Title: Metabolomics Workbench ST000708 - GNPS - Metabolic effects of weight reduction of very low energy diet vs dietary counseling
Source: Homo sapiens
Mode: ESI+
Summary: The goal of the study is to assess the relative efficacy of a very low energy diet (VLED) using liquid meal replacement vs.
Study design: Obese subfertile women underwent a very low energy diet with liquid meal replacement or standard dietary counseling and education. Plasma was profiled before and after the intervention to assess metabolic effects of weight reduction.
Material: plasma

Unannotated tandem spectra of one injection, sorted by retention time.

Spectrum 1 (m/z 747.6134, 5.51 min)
{"mz": [689.5563,184.0721,729.5924,729.5725,711.5535,612.4911,465.3448], "abundance": [9999,9534,354,303,300,278,242]}

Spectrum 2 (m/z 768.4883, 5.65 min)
{"mz": [768.4951,184.0727,709.4030,585.4310,709.4443,709.5023,627.5587,750.5145,627.5262,710.5779,162.9504], "abundance": [9999,3087,1567,749,379,309,242,212,194,155,111]}

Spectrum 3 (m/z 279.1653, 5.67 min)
{"mz": [149.0231,98.9756,201.0463,159.0335,158.9973,219.0912,219.0537,173.0512,205.0866,121.0278,279.1628,154.0765,128.0604,54.9922], "abundance": [9999,7730,6021,4877,2822,1583,992,900,889,662,569,300,290,269]}

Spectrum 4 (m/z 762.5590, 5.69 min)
{"mz": [762.5604,621.4875,184.0728,704.5723,573.4927,577.5519,703.4810], "abundance": [9999,1961,1150,249,67,54,52]}

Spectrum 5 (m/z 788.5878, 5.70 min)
{"mz": [730.5438,184.0726,770.5892,219.1764,728.5674,770.4882,647.4956,770.6257,758.5222,605.5314,86.0991,730.5931], "abundance": [9999,4140,575,464,423,418,383,366,346,278,256,220]}

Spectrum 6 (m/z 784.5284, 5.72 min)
{"mz": [219.1750,184.0726,766.5385,625.5157,186.0794,185.0733,726.5844,341.3048,730.5221], "abundance": [9999,7156,6557,3099,1433,1109,1047,645,420]}

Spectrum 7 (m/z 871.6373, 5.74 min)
{"mz": [871.6369,811.5434,725.5423,88.1134,184.0718,841.5044,756.5572,811.4685,756.5408], "abundance": [9999,9382,6428,4570,2589,2492,2362,1631,788]}

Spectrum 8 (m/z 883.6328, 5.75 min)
{"mz": [823.5236,720.4142,606.5531,823.5794,604.5369,605.5419,304.0349,825.5897,606.5392,764.4626,866.5742,865.6757,801.5379,725.5356], "abundance": [9999,3070,1626,1111,974,931,675,607,607,487,466,466,448,427]}

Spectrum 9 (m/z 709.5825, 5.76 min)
{"mz": [709.5764,650.5037,526.5145,520.5123,184.0770,280.2642,496.4871,707.2890,650.5749,502.4814,496.5131], "abundance": [9999,3327,1247,369,286,163,144,129,83,73,72]}

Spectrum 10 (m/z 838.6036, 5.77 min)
{"mz": [780.5533,838.6128,184.0704,820.6135,820.6436,820.5698,778.5532], "abundance": [9999,5546,1936,1059,576,251,203]}

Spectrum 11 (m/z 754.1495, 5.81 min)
{"mz": [184.0737,704.6116,525.3262], "abundance": [9999,1230,531]}

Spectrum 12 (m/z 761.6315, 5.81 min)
{"mz": [703.5717,184.0722], "abundance": [9999,3037]}

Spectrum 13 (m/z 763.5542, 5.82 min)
{"mz": [763.5533,705.5873,725.5475,705.5572,184.0778,622.4883,542.4993,733.5405,704.5570,734.0375,185.0778,726.5710,574.4950,726.5368], "abundance": [9999,5834,4123,2876,2610,2341,1933,1759,1532,1368,982,973,692,583]}

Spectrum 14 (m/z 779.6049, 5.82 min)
{"mz": [779.6043,184.0734,596.4759,720.4545,720.4787,574.4802,595.4745,595.4539,146.9811,720.5077,146.9956,574.4928], "abundance": [9999,3792,2102,1359,688,569,489,361,208,140,127,125]}

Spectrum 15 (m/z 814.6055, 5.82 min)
{"mz": [756.5503,814.6021,184.0740,755.4606,754.1521,631.4710,756.6061,796.6196,755.4241,755.4957,795.6089], "abundance": [9999,2641,1614,557,430,393,377,359,323,269,221]}

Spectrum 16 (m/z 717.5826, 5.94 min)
{"mz": [717.5886,184.0731,699.5554,537.5065,519.4987,264.2703,265.2708,521.5079,715.2744,518.5079,536.5258,709.5853,124.9999,507.4853], "abundance": [9999,3359,1676,475,383,245,219,86,86,72,71,70,69,68]}

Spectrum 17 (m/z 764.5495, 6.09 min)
{"mz": [764.5531,623.5038,184.0731,579.5306,339.2880,762.1237], "abundance": [9999,3127,1382,107,78,63]}

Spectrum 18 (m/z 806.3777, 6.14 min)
{"mz": [184.0731,803.9967,124.9999,496.3385,184.9621,185.1683,86.0979,184.8571,550.3276,623.4984,478.3273], "abundance": [9999,2180,996,595,584,389,371,361,327,297,257]}

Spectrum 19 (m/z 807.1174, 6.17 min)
{"mz": [184.0727,185.0755,804.9933,124.9995], "abundance": [9999,1834,825,432]}

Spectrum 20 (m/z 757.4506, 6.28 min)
{"mz": [184.0733,185.0755,755.1783,124.9984], "abundance": [9999,949,256,214]}

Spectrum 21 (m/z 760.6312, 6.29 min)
{"mz": [184.0732,185.0757,186.0775,758.1484,125.0000,86.0978,497.3423], "abundance": [9999,5555,2970,1426,702,272,203]}

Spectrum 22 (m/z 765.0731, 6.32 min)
{"mz": [580.5345,624.5073,579.5313,623.5005,578.6788,184.0766,341.2846,327.2874,582.5333], "abundance": [9999,6499,3809,1743,497,287,282,276,217]}

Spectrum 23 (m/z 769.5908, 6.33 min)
{"mz": [769.5856,580.5385,758.5693,184.0726,721.4809,752.5522,579.5330,597.4861,759.5829,502.3337,600.5057,185.0757], "abundance": [9999,7304,4089,1982,690,678,632,471,258,196,174,159]}

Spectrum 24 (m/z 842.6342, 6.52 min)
{"mz": [784.5846,842.6309,184.0730,759.5742], "abundance": [9999,2722,1139,282]}

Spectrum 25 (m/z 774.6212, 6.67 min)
{"mz": [385.2741,390.2758,184.0727,633.5178,185.0756,508.2835,186.0768,756.5267,772.1052,292.2987], "abundance": [9999,5420,5319,2775,1470,625,541,472,361,316]}

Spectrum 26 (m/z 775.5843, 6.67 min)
{"mz": [386.2768,385.2738,390.2776,634.5277,391.2816,184.0727,185.0759,186.0781,757.5309,509.2867,508.2886,768.5979,773.0594], "abundance": [9999,8595,4586,4387,3902,2869,1057,787,737,631,416,353,343]}

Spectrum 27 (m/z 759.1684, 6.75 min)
{"mz": [184.0731,185.0757,125.0014,757.1539], "abundance": [9999,1490,301,290]}

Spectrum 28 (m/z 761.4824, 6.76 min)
{"mz": [184.0733,185.0755,759.1597,125.0001,497.3419,86.0983,184.9627,496.3375,578.5214], "abundance": [9999,4103,1653,890,330,317,280,243,200]}

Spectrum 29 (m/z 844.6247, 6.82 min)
{"mz": [844.6201,786.5991,184.0735,761.5912,760.5884,785.5512,785.5030], "abundance": [9999,3757,1512,1053,132,84,82]}

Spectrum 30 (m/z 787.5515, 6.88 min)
{"mz": [184.0726,185.0750,785.0919,124.9997,184.9615,525.3751,86.0974,184.8567,524.3699,604.5370], "abundance": [9999,4033,2187,1037,569,464,368,340,326,263]}
